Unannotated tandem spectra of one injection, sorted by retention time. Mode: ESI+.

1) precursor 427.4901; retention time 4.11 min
Mz 109.078 Int 733; Mz 121.065 Int 834; Mz 139.039 Int 884; Mz 167.072 Int 717; Mz 172.054 Int 667; Mz 175.984 Int 917; Mz 177.110 Int 984; Mz 184.078 Int 684
Mz 193.009 Int 700; Mz 202.103 Int 717; Mz 221.086 Int 667; Mz 235.133 Int 733; Mz 245.129 Int 700; Mz 259.076 Int 700; Mz 266.205 Int 784; Mz 267.060 Int 1000
Mz 269.981 Int 700; Mz 279.113 Int 733; Mz 323.175 Int 784; Mz 324.130 Int 684; Mz 351.211 Int 717; Mz 370.054 Int 750; Mz 371.249 Int 717; Mz 373.238 Int 867
Mz 391.244 Int 867; Mz 401.117 Int 800; Mz 412.139 Int 767; Mz 425.275 Int 733

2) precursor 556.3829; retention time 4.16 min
Mz 143.105 Int 411; Mz 151.037 Int 439; Mz 183.119 Int 411; Mz 188.098 Int 421; Mz 192.076 Int 448; Mz 199.125 Int 523; Mz 213.138 Int 542; Mz 221.136 Int 514
Mz 283.148 Int 421; Mz 311.117 Int 421; Mz 325.106 Int 523; Mz 335.208 Int 411; Mz 355.011 Int 421; Mz 357.031 Int 421; Mz 434.238 Int 448; Mz 457.845 Int 607
Mz 470.478 Int 411; Mz 509.655 Int 523; Mz 536.342 Int 458; Mz 538.824 Int 486; Mz 539.064 Int 458; Mz 545.031 Int 794; Mz 549.136 Int 439; Mz 549.929 Int 448
Mz 553.318 Int 421; Mz 554.334 Int 1000; Mz 554.581 Int 514; Mz 554.806 Int 430

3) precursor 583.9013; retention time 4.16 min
Mz 124.080 Int 337; Mz 177.113 Int 673; Mz 179.073 Int 281; Mz 179.121 Int 271; Mz 199.121 Int 332; Mz 221.134 Int 724; Mz 243.145 Int 462; Mz 254.149 Int 271
Mz 264.032 Int 296; Mz 277.097 Int 307; Mz 287.166 Int 276; Mz 325.688 Int 281; Mz 339.128 Int 327; Mz 349.201 Int 482; Mz 355.116 Int 332; Mz 362.878 Int 281
Mz 367.243 Int 271; Mz 407.259 Int 296; Mz 537.162 Int 276; Mz 568.192 Int 307; Mz 571.236 Int 296; Mz 572.311 Int 317; Mz 576.847 Int 302; Mz 578.344 Int 352
Mz 581.321 Int 764; Mz 581.362 Int 1000; Mz 582.098 Int 392; Mz 582.363 Int 608

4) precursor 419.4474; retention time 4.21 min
Mz 96.049 Int 69; Mz 126.101 Int 75; Mz 139.109 Int 69; Mz 143.109 Int 93; Mz 157.086 Int 166; Mz 208.989 Int 69; Mz 213.108 Int 264; Mz 214.118 Int 102
Mz 227.128 Int 336; Mz 231.050 Int 69; Mz 231.124 Int 75; Mz 232.122 Int 110; Mz 233.072 Int 69; Mz 245.134 Int 69; Mz 247.102 Int 81; Mz 280.105 Int 89
Mz 291.155 Int 73; Mz 301.792 Int 76; Mz 370.096 Int 70; Mz 383.206 Int 243; Mz 384.196 Int 69; Mz 384.223 Int 86; Mz 387.139 Int 93; Mz 387.237 Int 159
Mz 401.215 Int 1000; Mz 402.216 Int 121; Mz 403.223 Int 118; Mz 417.168 Int 89

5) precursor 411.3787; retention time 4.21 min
Mz 102.064 Int 901; Mz 106.042 Int 737; Mz 109.098 Int 803; Mz 119.055 Int 639; Mz 125.058 Int 754; Mz 149.092 Int 639; Mz 151.037 Int 705; Mz 154.057 Int 754
Mz 165.131 Int 1000; Mz 169.082 Int 705; Mz 177.126 Int 705; Mz 204.839 Int 639; Mz 220.134 Int 787; Mz 236.086 Int 901; Mz 253.179 Int 705; Mz 267.080 Int 852
Mz 277.215 Int 656; Mz 327.683 Int 754; Mz 334.079 Int 705; Mz 344.118 Int 639; Mz 347.226 Int 868; Mz 358.675 Int 868; Mz 369.943 Int 868; Mz 376.833 Int 836
Mz 377.192 Int 721; Mz 394.237 Int 737; Mz 396.279 Int 688; Mz 409.260 Int 705

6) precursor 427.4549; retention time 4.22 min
Mz 75.108 Int 363; Mz 86.930 Int 559; Mz 109.061 Int 392; Mz 133.061 Int 373; Mz 139.107 Int 422; Mz 147.094 Int 412; Mz 160.992 Int 441; Mz 174.961 Int 373
Mz 183.110 Int 373; Mz 193.111 Int 480; Mz 201.035 Int 461; Mz 209.082 Int 774; Mz 211.089 Int 402; Mz 220.181 Int 412; Mz 223.123 Int 392; Mz 227.127 Int 1000
Mz 257.155 Int 392; Mz 261.111 Int 451; Mz 261.197 Int 598; Mz 295.739 Int 431; Mz 308.102 Int 627; Mz 331.212 Int 382; Mz 345.141 Int 529; Mz 359.214 Int 382
Mz 359.256 Int 402; Mz 405.898 Int 431; Mz 413.216 Int 451; Mz 425.319 Int 373

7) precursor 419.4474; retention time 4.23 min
Mz 107.088 Int 308; Mz 109.063 Int 302; Mz 123.043 Int 249; Mz 134.031 Int 254; Mz 167.077 Int 278; Mz 181.047 Int 473; Mz 208.076 Int 308; Mz 213.114 Int 438
Mz 227.123 Int 320; Mz 231.131 Int 568; Mz 242.110 Int 260; Mz 247.978 Int 296; Mz 268.072 Int 254; Mz 272.216 Int 272; Mz 278.107 Int 254; Mz 281.149 Int 278
Mz 312.023 Int 266; Mz 328.112 Int 367; Mz 339.120 Int 272; Mz 355.112 Int 272; Mz 358.058 Int 314; Mz 373.138 Int 278; Mz 383.209 Int 438; Mz 387.241 Int 284
Mz 401.221 Int 1000; Mz 402.217 Int 408; Mz 417.184 Int 260; Mz 417.253 Int 391

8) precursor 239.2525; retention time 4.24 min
Mz 86.117 Int 158; Mz 102.050 Int 127; Mz 105.033 Int 477; Mz 106.081 Int 58; Mz 123.114 Int 154; Mz 127.050 Int 196; Mz 128.980 Int 169; Mz 131.051 Int 196
Mz 163.076 Int 1000; Mz 163.163 Int 50; Mz 164.081 Int 135; Mz 165.126 Int 146; Mz 170.968 Int 77; Mz 175.075 Int 215; Mz 176.209 Int 138; Mz 180.057 Int 158
Mz 192.134 Int 138; Mz 197.964 Int 227; Mz 203.171 Int 119; Mz 209.096 Int 192; Mz 217.010 Int 88; Mz 219.205 Int 138; Mz 220.108 Int 223; Mz 223.165 Int 150
Mz 237.118 Int 158

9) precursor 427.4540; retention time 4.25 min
Mz 96.043 Int 670; Mz 137.057 Int 823; Mz 148.047 Int 541; Mz 158.112 Int 529; Mz 177.166 Int 612; Mz 188.046 Int 435; Mz 212.131 Int 576; Mz 226.084 Int 470
Mz 227.121 Int 553; Mz 235.130 Int 423; Mz 237.057 Int 412; Mz 248.986 Int 435; Mz 256.075 Int 494; Mz 261.101 Int 541; Mz 262.105 Int 612; Mz 307.178 Int 435
Mz 335.211 Int 635; Mz 361.141 Int 565; Mz 369.194 Int 459; Mz 373.023 Int 423; Mz 377.266 Int 565; Mz 387.123 Int 623; Mz 387.245 Int 623; Mz 389.240 Int 506
Mz 400.067 Int 482; Mz 410.220 Int 482; Mz 413.260 Int 435; Mz 425.246 Int 1000

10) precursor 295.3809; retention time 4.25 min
Mz 82.083 Int 433; Mz 97.101 Int 433; Mz 121.100 Int 489; Mz 153.096 Int 500; Mz 155.107 Int 544; Mz 160.130 Int 578; Mz 162.148 Int 611; Mz 169.015 Int 489
Mz 178.131 Int 578; Mz 203.140 Int 489; Mz 210.119 Int 433; Mz 210.988 Int 511; Mz 214.185 Int 411; Mz 236.001 Int 422; Mz 243.171 Int 511; Mz 251.119 Int 489
Mz 253.103 Int 622; Mz 256.900 Int 522; Mz 259.193 Int 556; Mz 261.153 Int 611; Mz 267.103 Int 478; Mz 275.128 Int 478; Mz 277.214 Int 1000; Mz 278.212 Int 456
Mz 279.161 Int 522; Mz 293.173 Int 511; Mz 293.210 Int 467; Mz 293.240 Int 522

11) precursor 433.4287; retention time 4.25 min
Mz 137.060 Int 387; Mz 146.068 Int 322; Mz 155.068 Int 1000; Mz 163.069 Int 339; Mz 163.107 Int 306; Mz 173.074 Int 322; Mz 234.792 Int 322; Mz 253.198 Int 331
Mz 319.141 Int 355; Mz 323.093 Int 355; Mz 328.192 Int 419; Mz 343.182 Int 306; Mz 350.213 Int 403; Mz 351.152 Int 387; Mz 353.023 Int 355; Mz 359.181 Int 322
Mz 365.232 Int 331; Mz 374.173 Int 331; Mz 381.083 Int 387; Mz 389.175 Int 387; Mz 389.225 Int 314; Mz 396.105 Int 306; Mz 397.219 Int 306; Mz 399.307 Int 387
Mz 412.815 Int 452; Mz 413.226 Int 419; Mz 426.067 Int 452; Mz 431.274 Int 436

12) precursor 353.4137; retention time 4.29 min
Mz 100.074 Int 420; Mz 118.084 Int 370; Mz 119.085 Int 340; Mz 147.114 Int 319; Mz 175.146 Int 275; Mz 178.222 Int 362; Mz 183.132 Int 304; Mz 203.158 Int 312
Mz 210.151 Int 362; Mz 217.087 Int 319; Mz 223.933 Int 413; Mz 225.119 Int 435; Mz 270.198 Int 340; Mz 273.163 Int 326; Mz 275.193 Int 319; Mz 278.729 Int 297
Mz 279.071 Int 319; Mz 295.141 Int 312; Mz 303.171 Int 312; Mz 308.145 Int 442; Mz 314.168 Int 319; Mz 321.105 Int 334; Mz 329.116 Int 334; Mz 333.216 Int 413
Mz 337.167 Int 297; Mz 344.042 Int 384; Mz 346.182 Int 355; Mz 351.217 Int 1000

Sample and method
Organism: Homo sapiens
Mass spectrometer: maXis
This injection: method: electrospray ionization (positive), C18 reverse phase, maXis Impact; extract: ethanol-water (1:1); material: skin swab; clinical group: healthy
Study: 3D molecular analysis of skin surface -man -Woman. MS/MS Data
